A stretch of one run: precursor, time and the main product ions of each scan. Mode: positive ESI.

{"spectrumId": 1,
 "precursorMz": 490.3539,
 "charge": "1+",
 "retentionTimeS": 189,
 "mzs": [490.3565, 472.3413, 430.3323, 412.3213, 383.2940, 273.2212, 255.2110, 173.1325, 161.1330, 147.1171],
 "intensities": [72, 27, 100, 27, 18, 36, 45, 12, 19, 15]}

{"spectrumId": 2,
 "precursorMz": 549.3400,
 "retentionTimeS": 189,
 "mzs": [549.3362, 424.2575, 410.4273, 300.1832, 299.1756, 281.3374],
 "intensities": [100, 5, 4, 38, 15, 4]}

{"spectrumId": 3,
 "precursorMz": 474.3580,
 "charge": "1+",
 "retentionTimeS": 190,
 "mzs": [474.3608, 414.3368, 385.3102, 273.2214, 255.2109, 161.1326, 149.0962, 147.1168, 131.0856, 84.0810],
 "intensities": [56, 100, 19, 61, 28, 51, 16, 11, 14, 14]}

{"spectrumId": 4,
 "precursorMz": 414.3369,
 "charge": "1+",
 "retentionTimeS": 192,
 "mzs": [414.3405, 385.3121, 273.2212, 255.2108, 161.1324, 149.0960, 131.0857, 107.0856, 93.0701, 81.0701],
 "intensities": [100, 15, 40, 21, 21, 12, 14, 11, 10, 10]}

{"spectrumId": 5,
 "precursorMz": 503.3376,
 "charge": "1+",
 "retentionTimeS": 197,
 "mzs": [503.3378, 379.2616, 378.2539, 256.1935, 255.1858, 241.1701],
 "intensities": [23, 8, 6, 13, 100, 6]}

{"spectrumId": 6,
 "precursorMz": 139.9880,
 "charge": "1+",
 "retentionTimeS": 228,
 "mzs": [139.9891, 116.9720, 114.0891, 98.9842, 98.9613, 74.0967],
 "intensities": [4, 100, 9, 8, 5, 67]}

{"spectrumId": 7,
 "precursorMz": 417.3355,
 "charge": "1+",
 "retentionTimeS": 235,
 "mzs": [417.3411, 399.3245, 381.3151, 215.1794, 147.1168, 145.1010, 125.0960, 109.1012, 95.0855, 81.0701],
 "intensities": [100, 30, 22, 47, 23, 16, 21, 33, 24, 23]}

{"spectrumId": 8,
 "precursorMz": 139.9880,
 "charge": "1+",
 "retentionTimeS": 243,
 "mzs": [116.9720, 114.0890, 98.9842, 98.9614, 74.0967],
 "intensities": [100, 6, 6, 6, 66]}

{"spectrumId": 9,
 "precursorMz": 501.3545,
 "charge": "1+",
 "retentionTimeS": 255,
 "mzs": [501.3579, 409.1780, 378.2542, 377.2456, 376.2384, 362.2224, 337.2705, 333.1865, 255.1500, 198.9760],
 "intensities": [100, 3, 2, 14, 11, 11, 7, 5, 4, 3]}

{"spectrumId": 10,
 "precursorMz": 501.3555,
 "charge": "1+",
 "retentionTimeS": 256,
 "mzs": [501.3604, 377.2461, 376.2389, 362.2233, 348.2074, 347.2009, 337.2711, 333.1838, 255.1485, 225.1388],
 "intensities": [100, 28, 27, 17, 5, 3, 9, 11, 9, 4]}

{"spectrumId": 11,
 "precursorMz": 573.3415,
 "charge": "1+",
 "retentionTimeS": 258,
 "mzs": [573.3407, 327.1675, 315.1679, 281.1628, 202.0837, 148.0733, 146.0576],
 "intensities": [41, 44, 86, 9, 100, 27, 19]}

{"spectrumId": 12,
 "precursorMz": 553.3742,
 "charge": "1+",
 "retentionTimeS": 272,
 "mzs": [305.1862, 261.1964, 256.1336, 180.1019, 136.1121, 126.0913],
 "intensities": [6, 19, 4, 100, 48, 5]}

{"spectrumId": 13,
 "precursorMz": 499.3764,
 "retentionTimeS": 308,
 "mzs": [499.3726, 198.9742, 187.0809, 186.0776, 185.0767, 184.0732, 127.0041, 124.9994, 87.1000, 86.0965],
 "intensities": [100, 5, 8, 34, 30, 45, 7, 6, 7, 15]}

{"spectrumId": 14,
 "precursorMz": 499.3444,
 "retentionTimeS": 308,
 "mzs": [335.2566, 251.0288, 198.9745, 187.0812, 186.0778, 185.0770, 184.0735, 124.9998, 87.0999, 86.0966],
 "intensities": [12, 7, 16, 12, 71, 64, 100, 23, 14, 23]}

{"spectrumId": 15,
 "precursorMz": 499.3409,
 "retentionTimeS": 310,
 "mzs": [499.3398, 481.3321, 464.0114, 335.2577, 321.2391, 186.0777, 185.0773, 184.0731, 87.0999, 86.0964],
 "intensities": [100, 6, 7, 8, 12, 20, 15, 27, 7, 16]}

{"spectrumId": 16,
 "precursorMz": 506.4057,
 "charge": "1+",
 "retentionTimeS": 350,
 "mzs": [506.4052, 132.1019, 104.1071, 73.0288],
 "intensities": [62, 14, 100, 6]}

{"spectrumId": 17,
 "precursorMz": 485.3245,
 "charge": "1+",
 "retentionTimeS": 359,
 "mzs": [485.3206, 321.2766, 311.1678, 187.0366],
 "intensities": [77, 100, 4, 70]}

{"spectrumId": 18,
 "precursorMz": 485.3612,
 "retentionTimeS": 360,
 "mzs": [433.9366, 390.3104, 321.2766, 261.1529, 187.0367, 186.8925, 98.0108],
 "intensities": [12, 10, 100, 11, 91, 11, 10]}

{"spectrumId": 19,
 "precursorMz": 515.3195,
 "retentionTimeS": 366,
 "mzs": [515.3127, 469.2474, 433.2278, 415.2138, 413.2016, 203.0220, 189.0058, 185.0105, 143.0001, 116.9719],
 "intensities": [100, 18, 16, 82, 8, 47, 12, 11, 10, 11]}

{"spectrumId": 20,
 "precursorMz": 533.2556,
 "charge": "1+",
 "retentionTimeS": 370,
 "mzs": [533.2548, 477.2300, 459.2185, 441.2070, 212.9842, 190.9633, 172.9523, 154.9418, 131.0017, 104.1071],
 "intensities": [68, 51, 100, 39, 18, 28, 95, 59, 16, 21]}

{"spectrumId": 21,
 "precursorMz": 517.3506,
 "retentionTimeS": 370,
 "mzs": [517.3528, 425.2426, 363.2860, 251.0291, 217.9768, 195.0029, 193.1310, 176.9925],
 "intensities": [82, 28, 6, 79, 4, 41, 4, 100]}

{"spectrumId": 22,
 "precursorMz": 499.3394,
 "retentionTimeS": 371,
 "mzs": [499.3359, 382.9904, 335.2567, 327.2895, 240.1183],
 "intensities": [100, 6, 14, 7, 5]}

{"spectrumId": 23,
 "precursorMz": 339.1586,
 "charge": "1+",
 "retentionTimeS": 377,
 "mzs": [316.1420, 311.1366, 293.1258, 275.1156, 189.0057, 177.0058, 174.9900, 173.0106, 116.9844, 116.9720],
 "intensities": [40, 33, 63, 29, 51, 32, 90, 33, 36, 100]}

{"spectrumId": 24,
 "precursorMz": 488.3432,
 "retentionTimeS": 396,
 "mzs": [488.3401, 420.2565, 321.7626, 136.8401],
 "intensities": [100, 4, 4, 3]}

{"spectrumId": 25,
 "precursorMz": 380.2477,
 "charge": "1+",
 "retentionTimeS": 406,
 "mzs": [380.2493, 375.2422, 357.2318, 339.2209, 339.1866, 321.2102, 189.0056],
 "intensities": [4, 5, 45, 100, 4, 41, 5]}

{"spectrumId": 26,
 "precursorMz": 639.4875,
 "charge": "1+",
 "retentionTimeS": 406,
 "mzs": [639.4880, 375.2422, 357.2315, 339.2209, 321.2101],
 "intensities": [22, 5, 49, 100, 35]}

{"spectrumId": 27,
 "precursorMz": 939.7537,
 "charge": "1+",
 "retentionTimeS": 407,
 "mzs": [639.4873, 375.2408, 357.2315, 339.2208, 321.2101],
 "intensities": [50, 5, 48, 100, 37]}

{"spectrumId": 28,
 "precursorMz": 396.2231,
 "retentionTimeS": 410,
 "mzs": [378.2104, 373.1892, 355.1934, 337.1824, 337.1422, 335.1665, 333.1510, 271.0838, 215.0582, 173.0107],
 "intensities": [9, 9, 68, 100, 5, 27, 7, 5, 7, 5]}

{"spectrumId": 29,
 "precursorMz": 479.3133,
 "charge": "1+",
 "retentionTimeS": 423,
 "mzs": [479.3098, 315.2289, 207.1302, 165.0911, 91.9033],
 "intensities": [100, 10, 6, 23, 7]}

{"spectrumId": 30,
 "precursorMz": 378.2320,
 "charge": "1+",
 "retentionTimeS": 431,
 "mzs": [378.2303, 373.2264, 355.2159, 337.2052],
 "intensities": [5, 15, 100, 43]}

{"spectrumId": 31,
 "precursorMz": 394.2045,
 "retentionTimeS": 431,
 "mzs": [394.2024, 371.1881, 369.1718, 353.1774, 351.1625, 165.0366],
 "intensities": [7, 100, 9, 36, 16, 5]}

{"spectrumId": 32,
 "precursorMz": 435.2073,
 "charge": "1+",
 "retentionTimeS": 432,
 "mzs": [412.1913, 394.1783, 371.1881, 353.1764, 346.1602, 323.0948, 305.1203, 291.1052, 177.0912, 137.0597],
 "intensities": [100, 9, 38, 11, 9, 10, 10, 12, 8, 37]}

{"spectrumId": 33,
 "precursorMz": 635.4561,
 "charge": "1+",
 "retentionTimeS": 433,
 "mzs": [635.4557, 373.2264, 355.2158, 337.2050],
 "intensities": [34, 15, 100, 40]}

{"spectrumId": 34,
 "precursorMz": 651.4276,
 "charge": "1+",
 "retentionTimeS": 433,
 "mzs": [651.4279, 394.2041, 372.1924, 371.1882, 369.1726, 353.1773, 351.1612, 349.1465],
 "intensities": [25, 6, 4, 100, 9, 35, 19, 4]}

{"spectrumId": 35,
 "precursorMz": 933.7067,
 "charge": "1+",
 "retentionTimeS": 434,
 "mzs": [635.4555, 398.1040, 373.2263, 355.2155, 337.2051, 231.0487, 100.0677, 91.9034],
 "intensities": [61, 4, 17, 100, 49, 5, 4, 4]}

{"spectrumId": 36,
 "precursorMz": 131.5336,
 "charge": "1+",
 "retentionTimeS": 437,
 "mzs": [116.9720, 115.9641, 97.0096, 88.0043],
 "intensities": [7, 28, 46, 100]}

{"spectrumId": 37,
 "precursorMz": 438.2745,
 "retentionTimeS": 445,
 "mzs": [438.2736, 275.1983],
 "intensities": [100, 87]}

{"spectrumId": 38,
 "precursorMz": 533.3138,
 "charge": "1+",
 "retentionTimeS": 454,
 "mzs": [533.3110, 487.3098, 473.3246, 471.2751, 469.2964, 383.2465, 365.2372, 253.0392, 235.8647, 84.9597],
 "intensities": [47, 33, 100, 9, 15, 14, 11, 21, 7, 45]}

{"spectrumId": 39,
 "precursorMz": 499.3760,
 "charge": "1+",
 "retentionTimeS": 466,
 "mzs": [499.3806, 476.2234, 472.8062, 459.2204, 458.2123, 327.1619, 325.1456, 321.1497, 307.1354, 88.0395],
 "intensities": [100, 39, 6, 7, 52, 8, 6, 7, 9, 8]}

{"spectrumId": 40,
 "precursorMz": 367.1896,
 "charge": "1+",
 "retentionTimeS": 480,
 "mzs": [339.1671, 321.1570, 303.1464, 189.0056, 177.0055, 174.9900, 173.0108, 131.0002, 116.9845, 116.9719],
 "intensities": [29, 92, 100, 78, 35, 100, 48, 38, 43, 77]}

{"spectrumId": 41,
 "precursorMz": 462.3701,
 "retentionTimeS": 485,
 "mzs": [444.3598, 426.3503, 299.0614, 225.0431, 223.0641, 203.1066, 166.0990, 165.0910, 164.0834, 91.0577],
 "intensities": [56, 15, 35, 36, 21, 100, 15, 38, 12, 11]}

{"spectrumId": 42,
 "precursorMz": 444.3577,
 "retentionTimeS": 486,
 "mzs": [444.3600, 359.0286, 225.0434, 203.1066, 167.0555, 166.0967, 165.0910, 149.0448, 91.0574, 73.0471],
 "intensities": [18, 92, 18, 69, 50, 13, 64, 12, 100, 26]}

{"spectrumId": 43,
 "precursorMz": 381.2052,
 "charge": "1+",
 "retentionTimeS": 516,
 "mzs": [353.1837, 335.1725, 317.1622, 189.0054, 177.0053, 174.9901, 173.0106, 131.0006, 116.9846, 116.9719],
 "intensities": [24, 62, 100, 74, 28, 75, 36, 24, 27, 60]}

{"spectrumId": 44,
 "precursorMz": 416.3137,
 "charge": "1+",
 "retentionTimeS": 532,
 "mzs": [416.3141, 244.0302, 120.0888, 119.0855, 117.9270],
 "intensities": [100, 3, 34, 50, 3]}

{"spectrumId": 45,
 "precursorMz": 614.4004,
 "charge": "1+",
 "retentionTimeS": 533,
 "mzs": [334.1590, 332.1438, 278.0960, 277.0883, 275.0734, 227.0519, 165.9709, 127.9918, 113.9762, 72.9374],
 "intensities": [100, 8, 9, 12, 8, 7, 8, 8, 7, 8]}

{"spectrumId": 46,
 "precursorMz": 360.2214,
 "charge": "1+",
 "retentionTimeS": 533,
 "mzs": [360.2194, 337.2050, 319.1945, 268.2993, 91.0543],
 "intensities": [9, 100, 91, 9, 22]}

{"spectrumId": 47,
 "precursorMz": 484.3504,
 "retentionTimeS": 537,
 "mzs": [484.3510, 439.8952, 321.2770, 218.1131, 210.8278],
 "intensities": [100, 4, 42, 3, 3]}

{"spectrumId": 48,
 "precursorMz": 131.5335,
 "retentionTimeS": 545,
 "mzs": [116.9721, 115.9641, 97.0096, 88.0043],
 "intensities": [6, 30, 46, 100]}

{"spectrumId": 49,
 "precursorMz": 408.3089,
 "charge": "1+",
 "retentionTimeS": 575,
 "mzs": [266.1727, 250.1778, 221.1752, 206.1519, 192.1356, 178.1202, 164.1047, 150.0890, 94.0264, 81.0187],
 "intensities": [26, 93, 33, 10, 11, 16, 14, 14, 43, 100]}

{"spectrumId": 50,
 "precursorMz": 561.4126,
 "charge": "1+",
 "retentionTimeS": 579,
 "mzs": [561.4125, 495.7310, 339.2505, 337.2346, 311.2192, 268.7686, 83.1023],
 "intensities": [100, 4, 27, 14, 8, 4, 3]}

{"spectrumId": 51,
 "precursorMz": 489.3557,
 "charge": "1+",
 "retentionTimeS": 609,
 "mzs": [489.3519, 430.7371, 359.2054, 265.1777, 247.1676, 217.1724],
 "intensities": [74, 6, 5, 100, 18, 5]}

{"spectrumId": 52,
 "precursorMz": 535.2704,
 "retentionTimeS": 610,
 "mzs": [535.2695, 447.2148, 311.2203, 283.1879, 133.1039, 73.0595],
 "intensities": [100, 6, 17, 17, 4, 4]}

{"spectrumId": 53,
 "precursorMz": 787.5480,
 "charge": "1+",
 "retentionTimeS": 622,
 "mzs": [787.5468, 401.2246, 395.2561, 392.6740, 324.9539, 240.0757, 198.9660, 184.0733, 84.1171],
 "intensities": [100, 5, 48, 5, 6, 5, 6, 35, 5]}

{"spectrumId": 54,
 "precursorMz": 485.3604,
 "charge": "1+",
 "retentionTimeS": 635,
 "mzs": [485.3611, 446.1727, 249.9716, 203.0681, 153.1588, 87.9015, 79.0656, 72.8957],
 "intensities": [100, 5, 4, 6, 4, 4, 4, 4]}

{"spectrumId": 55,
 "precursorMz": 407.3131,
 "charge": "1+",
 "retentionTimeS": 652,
 "mzs": [407.3131, 361.3273, 266.3199, 192.0190, 183.8277, 147.1161, 109.1010, 95.0854, 81.0701],
 "intensities": [100, 8, 7, 6, 6, 9, 9, 16, 13]}

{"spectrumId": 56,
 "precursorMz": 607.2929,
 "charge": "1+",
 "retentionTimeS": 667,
 "mzs": [607.2922, 547.2689, 487.2473, 473.2359, 461.2325, 460.2264, 447.2149, 445.2059, 431.1826, 309.1209],
 "intensities": [100, 33, 4, 5, 7, 11, 7, 6, 5, 11]}

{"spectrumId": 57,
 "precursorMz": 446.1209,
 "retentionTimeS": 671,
 "mzs": [428.3650, 360.0292, 205.1225, 167.0556, 165.0912, 164.0834, 137.0961, 136.0884, 91.0575, 73.0472],
 "intensities": [21, 12, 10, 7, 100, 24, 6, 6, 17, 6]}

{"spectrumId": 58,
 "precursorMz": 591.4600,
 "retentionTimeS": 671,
 "mzs": [591.4601, 534.9623, 521.0547, 442.8367, 406.7556, 339.2505, 321.3167, 311.2189, 132.1622, 129.9186],
 "intensities": [100, 6, 5, 5, 4, 29, 5, 27, 4, 5]}

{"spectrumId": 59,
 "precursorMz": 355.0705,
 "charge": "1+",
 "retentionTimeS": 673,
 "mzs": [355.0701, 331.9159, 326.9104, 308.9002, 285.0095, 268.9780, 218.8686, 93.0368, 91.0575, 73.0472],
 "intensities": [32, 19, 15, 100, 44, 20, 34, 17, 81, 27]}

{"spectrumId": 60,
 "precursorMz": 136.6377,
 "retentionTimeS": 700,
 "mzs": [109.0760, 95.0856, 95.0606, 91.0544, 81.0701, 76.9342],
 "intensities": [98, 71, 49, 59, 100, 44]}

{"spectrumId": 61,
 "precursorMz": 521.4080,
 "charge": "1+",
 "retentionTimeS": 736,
 "mzs": [521.4067, 301.0609, 276.1272, 181.8774, 110.0394, 82.0002],
 "intensities": [100, 12, 8, 6, 7, 7]}

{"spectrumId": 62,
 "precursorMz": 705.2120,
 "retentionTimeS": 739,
 "mzs": [358.0690, 357.0686, 356.0709, 301.0586, 300.0620, 285.0081, 225.0427, 184.0733, 91.0574, 73.0471],
 "intensities": [21, 26, 26, 21, 24, 20, 24, 25, 100, 45]}

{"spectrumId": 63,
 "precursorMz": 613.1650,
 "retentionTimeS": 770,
 "mzs": [356.0700, 355.0702, 300.0622, 299.0619, 226.0437, 225.0430, 224.0653, 223.0636, 91.0574, 73.0471],
 "intensities": [39, 37, 67, 100, 26, 67, 21, 38, 43, 24]}

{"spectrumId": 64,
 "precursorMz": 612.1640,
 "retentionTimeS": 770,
 "mzs": [355.0702, 299.0613, 297.0835, 285.0100, 283.0310, 281.0509, 225.0432, 223.0637, 91.0573, 73.0471],
 "intensities": [69, 100, 17, 18, 18, 14, 67, 42, 38, 17]}

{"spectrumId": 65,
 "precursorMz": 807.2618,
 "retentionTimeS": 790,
 "mzs": [800.9617, 603.2731, 185.0764, 184.0735, 154.0737, 125.0000, 86.0966],
 "intensities": [4, 4, 6, 100, 4, 12, 23]}

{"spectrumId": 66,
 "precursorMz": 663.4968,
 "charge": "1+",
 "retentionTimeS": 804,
 "mzs": [663.4924, 607.3872, 576.4604, 551.3278, 495.2673, 439.2026, 421.2659, 383.1408, 327.0786, 128.0320],
 "intensities": [100, 7, 12, 10, 10, 10, 8, 6, 12, 7]}

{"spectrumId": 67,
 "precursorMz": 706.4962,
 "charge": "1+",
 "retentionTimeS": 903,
 "mzs": [664.4576, 608.3951, 552.3316, 496.2694, 495.2663, 440.2071, 439.2030, 383.1408, 328.0815, 327.0783],
 "intensities": [56, 85, 66, 100, 50, 52, 46, 35, 39, 66]}

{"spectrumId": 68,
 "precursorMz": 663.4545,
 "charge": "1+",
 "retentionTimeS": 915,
 "mzs": [663.4525, 607.3923, 551.3292, 495.2664, 439.2035, 383.1416, 327.0787, 251.0480],
 "intensities": [6, 50, 81, 95, 65, 52, 100, 10]}

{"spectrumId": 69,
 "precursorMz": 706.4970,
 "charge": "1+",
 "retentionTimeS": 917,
 "mzs": [663.4510, 607.3906, 583.6309, 551.3275, 495.2654, 439.2046, 383.1407, 362.8430, 327.0780, 87.9300],
 "intensities": [39, 77, 7, 60, 100, 63, 41, 6, 69, 6]}

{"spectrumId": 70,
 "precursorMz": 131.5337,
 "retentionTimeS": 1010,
 "mzs": [116.9721, 115.9641, 97.0096, 88.0043, 78.9991, 73.0287],
 "intensities": [6, 33, 17, 100, 5, 10]}

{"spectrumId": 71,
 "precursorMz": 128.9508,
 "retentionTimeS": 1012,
 "mzs": [111.9684, 95.0117, 94.0121, 86.0065, 85.0070, 77.0013],
 "intensities": [47, 7, 4, 100, 46, 13]}

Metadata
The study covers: Homo sapiens, Solanum lycopersicum
Mass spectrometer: Q Exactive
Extract: 70/30 methanol/water, SPE
Group: mixture percent fecal 1_fecal 2_tomato_serum: 0_25_0_75
Method: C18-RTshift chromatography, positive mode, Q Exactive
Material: mixture of extracts
Title: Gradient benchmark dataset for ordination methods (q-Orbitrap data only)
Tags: non-targeted LC-MS/MS, metabolomics, Benchmarking dataset, Gradient benchmarking dataset
Repository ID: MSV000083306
